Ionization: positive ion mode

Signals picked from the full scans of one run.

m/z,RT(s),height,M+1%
157.997,346,1.5e1,-
134.057,347,1.3e1,-
102.505,347,1.1e1,-
176.965,347,9.1e0,-
243.888,347,7.1e0,-
591.098,350,2.6e1,-
155.069,350,2.1e1,-
108.962,350,2.1e1,-
100.960,352,1.9e1,-
416.140,353,1.1e1,-
304.858,353,1.0e1,-
110.979,354,8.1e0,-
185.923,355,1.0e1,-
112.018,356,9.4e0,-
185.987,357,1.7e1,-
109.969,357,1.1e1,-
179.994,357,6.1e0,-
636.268,359,2.3e1,-
118.962,359,1.2e1,-
182.962,360,2.5e1,-
706.324,360,2.1e1,-
243.885,360,1.7e1,-
126.966,360,1.6e1,-
839.343,360,1.4e1,-
108.516,360,1.2e1,-
653.074,360,6.1e0,-
184.926,361,1.1e1,-
227.124,361,1.0e1,-
171.149,361,8.2e0,-
181.918,362,7.1e0,-
153.958,364,1.5e1,-
409.083,364,9.1e0,-
135.971,365,2.1e1,-
275.055,366,1.0e1,-
124.955,367,1.2e1,-
211.436,368,9.1e0,-
599.128,369,1.5e1,-
153.963,369,1.4e1,-
304.853,369,1.4e1,-
112.957,370,1.3e1,-
178.037,370,1.1e1,-
295.886,370,1.0e1,-
663.228,370,4.1e0,-
187.925,371,2.0e1,-
313.907,371,1.7e1,-
108.514,371,1.0e1,-
165.985,371,7.6e0,-
265.862,371,5.8e0,-
298.859,372,9.1e0,-
102.090,372,6.1e0,-
149.019,373,7.1e0,-
185.990,374,1.4e1,-
135.971,375,1.8e1,-
266.888,375,1.2e1,-
267.894,375,8.4e0,-
307.078,376,8.1e0,-
301.851,377,9.1e0,-
109.514,377,7.1e0,-
245.880,377,6.1e0,-
130.967,379,1.6e1,-
209.154,379,1.6e1,-
158.001,379,1.6e1,-
159.968,380,1.2e1,-
102.009,380,9.1e0,-
109.968,381,1.3e1,-
560.234,381,1.1e1,-
178.043,381,1.0e1,-
100.591,381,3.0e0,-
410.985,382,2.1e1,-
146.959,382,8.7e0,-
408.994,383,2.2e1,-
187.926,383,2.1e1,-
297.082,383,1.3e1,-
100.956,384,1.7e1,-
306.888,384,7.1e0,-
155.973,385,8.1e0,-
387.140,386,2.6e1,-
356.123,386,1.9e1,-
124.959,386,1.5e1,-
207.063,386,1.1e1,-
110.974,386,1.0e1,-
121.957,386,4.1e0,-
114.971,387,2.4e1,-
155.965,387,7.1e0,-
211.431,388,9.1e0,-
118.961,389,1.2e1,-
236.942,389,9.1e0,-
111.969,389,6.2e0,-
645.204,389,6.1e0,-
100.591,389,3.0e0,-
112.956,390,1.6e1,-
147.952,390,1.2e1,-
153.958,391,1.6e1,-
183.923,392,8.1e0,-
128.033,393,9.6e0,-
155.004,393,8.1e0,-
401.782,393,6.1e0,-
178.990,394,2.4e1,-
130.966,394,1.6e1,-
102.505,394,1.4e1,-
185.990,394,6.1e0,-
397.036,395,1.8e1,-
355.115,395,1.3e1,-
187.923,396,2.5e1,-
153.128,396,1.3e1,-
245.887,396,6.1e0,-
720.340,398,2.2e1,-
408.987,398,1.2e1,-
258.891,398,5.1e0,-
142.994,399,2.3e1,-
116.972,399,2.0e1,-
110.975,399,9.1e0,-
128.029,399,8.4e0,-
244.887,399,7.5e0,-
102.005,399,7.0e0,-
270.865,399,5.1e0,-
255.859,400,4.1e0,-
153.960,401,1.5e1,-
108.515,401,1.2e1,-
109.030,401,7.1e0,-
408.993,403,1.8e1,-
145.925,403,1.2e1,-
126.971,403,9.7e0,-
181.930,403,8.1e0,-
128.954,404,1.9e1,-
184.925,404,1.8e1,-
142.067,404,8.7e0,-
109.969,405,1.3e1,-
119.959,407,1.7e1,-
146.062,407,1.5e1,-
160.077,407,1.4e1,-
103.963,407,1.1e1,-
100.960,408,2.7e1,-
558.197,408,2.1e1,-
502.134,408,1.9e1,-
560.078,408,1.5e1,-
161.967,408,6.8e0,-
193.050,409,1.0e1,-
706.977,409,9.1e0,-
296.022,410,2.3e1,-
464.953,410,1.0e1,-
335.012,411,1.6e1,-
127.979,411,1.5e1,-
186.988,413,2.3e1,-
185.926,414,1.5e1,-
184.924,414,1.3e1,-
158.004,414,1.1e1,-
155.008,415,6.1e0,-
185.920,416,1.0e1,-
146.062,416,9.1e0,-
177.078,417,2.1e1,-
149.931,417,1.1e1,-
128.032,417,1.1e1,-
106.066,417,1.0e1,-
102.509,418,1.2e1,-
147.956,418,1.0e1,-
300.865,418,9.1e0,-
291.882,418,6.1e0,-
183.924,420,9.1e0,-
153.129,420,8.1e0,-
101.068,420,5.2e0,-
109.513,421,7.1e0,-
195.989,421,7.1e0,-
266.123,422,1.6e1,-
102.965,422,6.1e0,-
100.878,422,4.1e0,-
108.961,423,1.9e1,-
372.014,423,8.1e0,-
114.073,423,3.0e0,-
135.970,424,2.3e1,-
245.883,424,1.1e1,-
307.081,424,1.0e1,-
250.866,424,9.1e0,-
103.960,424,7.1e0,-
128.951,425,2.0e1,-
185.925,425,1.8e1,-
144.967,425,1.1e1,-
211.428,425,1.0e1,-
171.147,425,8.1e0,-
273.882,425,5.1e0,-
178.991,426,1.8e1,-
102.506,426,1.4e1,-
241.881,426,1.1e1,-
126.968,427,1.5e1,-
158.001,427,1.0e1,-
110.978,429,1.3e1,-
153.961,429,1.1e1,-
257.853,429,4.1e0,-
121.956,429,3.0e0,-
237.075,430,2.5e1,-
223.988,430,9.8e0,-
259.851,430,6.4e0,-
102.089,430,3.0e0,-
184.924,431,1.7e1,-
109.967,431,1.4e1,-
474.149,432,1.8e1,-
296.875,432,8.1e0,-
441.746,432,6.6e0,-
108.903,432,4.1e0,-
149.928,433,9.1e0,-
